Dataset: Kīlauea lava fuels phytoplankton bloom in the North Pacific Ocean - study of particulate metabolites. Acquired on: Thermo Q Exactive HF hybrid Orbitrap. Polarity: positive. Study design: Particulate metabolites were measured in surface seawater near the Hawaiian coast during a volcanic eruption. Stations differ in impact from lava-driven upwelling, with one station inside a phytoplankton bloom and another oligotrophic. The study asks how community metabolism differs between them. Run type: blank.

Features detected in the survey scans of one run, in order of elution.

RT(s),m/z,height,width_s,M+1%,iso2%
291,222.5786,5.2e4,5,-,-
291,111.5379,3.8e4,5,-,-
291,135.1170,3.7e4,29,-,-
292,578.3388,1.4e5,2,27,-
292,357.2357,4.0e4,3,-,-
292,90.5075,3.6e4,59,-,-
292,141.9835,8.0e4,44,-,-
292,103.9559,2.6e5,87,-,-
293,197.9927,7.6e4,253,-,-
293,324.8430,3.4e4,46,-,-
293,102.0276,5.7e4,15,-,-
293,144.9707,5.1e4,4,-,-
293,111.0206,6.4e5,4,-,-
293,156.9907,2.9e5,21,-,-
294,125.9644,3.3e4,55,-,-
295,123.0457,6.0e4,2,-,-
295,99.0141,5.3e4,7,-,-
295,172.9962,4.3e4,7,-,-
295,111.5379,4.2e4,3,-,-
295,195.1381,5.5e4,5,-,-
296,134.0903,3.6e5,1,-,-
296,144.9947,4.4e4,9,-,-
296,212.1646,4.9e5,3,14,-
296,275.2331,9.1e4,3,-,-
296,183.1113,8.1e4,2,-,-
296,144.9702,4.4e4,5,-,-
296,252.1570,4.3e4,3,-,-
296,307.0849,7.3e4,5,-,-
296,222.5796,5.6e4,6,-,-
296,99.0140,4.6e4,3,-,-
297,111.0206,6.2e5,4,-,-
297,151.5578,1.3e5,3,-,-
297,433.0295,3.4e4,28,-,-
297,307.0875,7.9e4,2,-,-
297,244.1544,3.2e4,3,-,-
297,298.0493,6.7e4,4,-,-
297,266.0612,6.5e4,4,-,-
297,310.1028,6.4e4,3,-,-
297,159.0408,5.5e4,4,-,-
297,281.0269,5.3e4,3,-,-
